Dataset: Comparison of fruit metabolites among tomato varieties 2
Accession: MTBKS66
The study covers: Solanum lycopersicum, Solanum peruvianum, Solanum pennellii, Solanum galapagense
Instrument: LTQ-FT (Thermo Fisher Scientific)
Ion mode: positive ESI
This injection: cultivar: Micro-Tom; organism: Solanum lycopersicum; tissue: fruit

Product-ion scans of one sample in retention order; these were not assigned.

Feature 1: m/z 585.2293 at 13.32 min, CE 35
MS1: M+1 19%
177.131:100 277.029:23 371.177:2 409.221:5 456.213:3 529.222:3 554.101:4 555.933:2 567.341:3 575.941:3

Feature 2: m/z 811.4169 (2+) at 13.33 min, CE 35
666.329:19 671.592:3 680.418:65 722.777:12 723.482:4 727.967:4 736.780:100 737.472:29 788.487:24 793.648:8 794.498:3 802.028:5 994.443:3 995.458:4 1065.375:5 1066.419:8 1164.492:9 1165.486:19 1166.515:6 1221.548:3 1222.526:9 1223.511:3

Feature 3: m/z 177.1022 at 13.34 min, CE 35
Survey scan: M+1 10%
160.050:100

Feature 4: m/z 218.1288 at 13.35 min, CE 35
73.105:6 112.111:5 127.967:6 144.075:7 145.964:21 153.171:11 155.953:7 158.110:5 170.144:5 171.957:99 174.098:8 176.185:13 177.038:24 183.069:10 188.095:4 190.203:6 194.911:12 200.134:100 201.070:13 206.032:18 208.770:13 212.154:62

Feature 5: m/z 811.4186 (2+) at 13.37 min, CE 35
308.239:3 666.189:12 667.009:3 680.230:45 681.071:15 722.857:18 728.129:4 736.887:100 737.965:8 788.379:21 793.600:9 802.039:5 994.321:2 995.444:3 1065.489:3 1066.466:6 1067.356:2 1164.491:8 1165.501:18 1166.448:6 1221.705:3 1222.524:9

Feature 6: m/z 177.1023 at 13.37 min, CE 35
160.093:100

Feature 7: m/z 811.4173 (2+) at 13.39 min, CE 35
308.304:3 665.888:3 666.583:16 671.672:3 680.259:53 680.981:17 723.064:14 727.844:4 728.698:5 736.803:100 737.503:38 788.554:17 793.298:3 794.079:9 802.186:4 1065.395:4 1066.453:8 1164.466:6 1165.531:18 1166.494:6 1221.466:4 1222.483:11

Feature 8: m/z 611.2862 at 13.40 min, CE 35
195.152:15 196.098:8 236.161:5 237.183:6 365.185:5 366.241:8 367.219:11 368.170:6 369.240:6 370.067:9 397.261:33 398.243:69 399.258:91 436.421:6 437.403:8 438.296:13 448.222:18 449.249:65 450.225:100 578.131:5 579.373:40 593.273:7

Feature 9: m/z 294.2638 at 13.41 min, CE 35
173.055:4 249.043:100 276.131:3 277.264:2

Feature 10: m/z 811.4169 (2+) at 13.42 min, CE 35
308.232:4 666.182:12 666.939:4 671.643:3 680.209:50 681.013:17 723.006:17 728.168:6 736.420:14 737.050:100 737.903:6 788.508:24 793.811:12 802.069:7 995.543:5 1065.682:4 1066.508:7 1164.600:9 1165.560:19 1166.498:6 1222.545:9 1223.570:3

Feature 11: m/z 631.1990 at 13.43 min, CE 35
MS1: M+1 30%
307.038:40 348.996:3 451.058:4 468.977:100

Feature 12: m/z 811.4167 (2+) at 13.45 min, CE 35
308.250:3 666.125:9 666.986:2 680.229:35 680.915:15 722.766:9 723.508:3 728.132:4 736.924:100 737.843:8 788.478:19 793.847:8 994.411:3 995.438:3 1065.496:3 1066.545:6 1164.574:9 1165.480:14 1166.560:5 1221.613:5 1222.553:6 1223.646:3
